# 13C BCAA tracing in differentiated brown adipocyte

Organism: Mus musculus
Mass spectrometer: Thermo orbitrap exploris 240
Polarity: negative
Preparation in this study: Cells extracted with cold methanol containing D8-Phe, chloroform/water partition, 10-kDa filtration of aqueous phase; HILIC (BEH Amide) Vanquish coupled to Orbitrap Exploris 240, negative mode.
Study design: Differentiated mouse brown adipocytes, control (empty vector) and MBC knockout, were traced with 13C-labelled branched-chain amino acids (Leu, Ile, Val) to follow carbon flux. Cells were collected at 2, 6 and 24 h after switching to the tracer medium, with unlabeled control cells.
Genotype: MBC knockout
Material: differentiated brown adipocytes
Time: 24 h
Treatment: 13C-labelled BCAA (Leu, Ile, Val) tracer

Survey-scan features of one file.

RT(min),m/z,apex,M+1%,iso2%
3.27,334.0562,7.3e4,-,-
3.27,231.0278,7.1e4,-,-
3.27,212.0305,7.1e4,-,-
3.28,108.9020,5.9e5,-,-
3.28,110.8991,4.0e5,-,-
3.28,144.8697,3.6e5,-,-
3.28,96.9698,3.2e5,-,-
3.28,163.8403,2.2e5,-,-
3.28,148.8639,1.4e5,-,-
3.28,130.8893,8.6e4,-,-
3.28,197.0386,8.3e4,-,-
3.28,252.0389,7.0e4,-,-
3.30,146.8668,4.3e5,-,-
3.30,167.8367,4.2e5,-,-
3.30,202.0723,3.3e5,-,-
3.30,155.9112,2.5e5,-,-
3.30,157.9082,1.7e5,-,-
3.30,287.0906,1.4e5,-,-
3.30,171.8318,1.3e5,-,-
3.30,369.0607,1.3e5,-,-
3.30,228.9629,7.0e4,-,-
3.31,100.0040,9.6e5,-,-
3.31,202.0835,4.6e5,-,-
3.31,341.0728,3.5e5,23,31
3.31,217.1290,1.9e5,-,-
3.31,169.0072,1.7e5,-,-
3.31,303.0837,1.5e5,-,-
3.31,222.0105,1.3e5,-,-
3.31,282.0337,9.4e4,-,-
3.31,198.9347,7.8e4,-,-
3.31,170.8333,7.1e4,-,-
3.32,116.0040,4.8e5,-,-
3.32,509.2887,4.0e5,-,-
3.32,169.8338,3.2e5,-,-
3.32,118.0010,2.8e5,-,-
3.32,97.9650,2.0e5,-,-
3.32,283.0405,1.3e5,-,-
3.32,128.8922,1.1e5,-,-
3.32,200.9318,9.8e4,-,-
3.34,280.0368,2.8e5,-,-
3.34,171.0042,1.7e5,-,-
3.34,226.0047,1.1e5,-,-
3.35,279.0290,4.0e5,-,-
3.35,224.0075,1.7e5,-,-
3.35,282.0494,1.5e5,-,-
3.35,203.0868,1.5e5,-,-
3.35,202.0687,1.3e5,-,-
3.35,281.0257,1.2e5,-,-
3.36,202.0727,5.1e5,-,-
3.36,481.2573,2.7e5,-,-
3.36,836.0098,2.3e5,-,-
3.36,694.6675,1.9e5,20,-
3.36,693.3362,1.3e5,-,-
3.36,171.8319,1.1e5,-,-
3.36,358.1270,1.1e5,-,-
3.36,464.9865,1.1e5,-,-
3.36,407.9889,8.2e4,-,-
3.36,846.0178,8.2e4,-,-
3.36,296.1270,8.1e4,-,-
3.36,782.3405,7.8e4,-,-
3.36,845.3531,7.5e4,-,-
3.36,848.0167,7.0e4,-,-
3.36,291.0756,6.8e4,-,-
3.38,215.0329,1.0e6,7,33
3.38,225.0981,6.5e5,9,-
3.38,370.1075,3.6e5,-,-
3.38,229.1346,2.3e5,-,-
3.38,330.4816,2.2e5,-,-
3.38,840.0043,1.6e5,35,-
3.38,91.9667,1.1e5,-,-
3.38,409.9858,9.8e4,-,-
3.38,487.3058,9.3e4,-,-
3.38,678.3312,8.4e4,-,-
3.38,846.6856,8.3e4,-,-
3.38,802.6715,7.7e4,-,-
3.38,517.9899,7.5e4,-,-
3.38,461.9906,7.2e4,-,-
3.38,847.3512,6.9e4,-,-
3.38,194.0458,6.9e4,-,-
3.39,197.9733,6.0e5,-,-
3.39,499.6564,2.1e5,-,-
3.39,248.9794,2.0e5,-,-
3.39,303.9799,1.7e5,-,-
3.39,462.9893,1.6e5,-,-
3.39,783.0064,1.6e5,-,-
3.39,250.9765,1.5e5,-,-
3.39,246.9823,1.3e5,-,-
3.39,460.9923,1.1e5,-,-
3.39,783.6722,9.8e4,-,-
3.39,496.3280,8.5e4,-,-
3.39,286.9121,8.1e4,-,-
3.39,785.6689,8.0e4,-,-
3.39,166.0802,7.9e4,-,-
3.39,552.6595,7.2e4,-,-
3.39,802.0056,6.9e4,-,-
3.41,193.9792,9.5e5,-,-
3.41,89.9697,6.7e5,-,-
3.41,144.9700,5.4e5,-,-
3.41,123.9493,3.7e5,-,-
3.41,208.9346,3.0e5,-,-
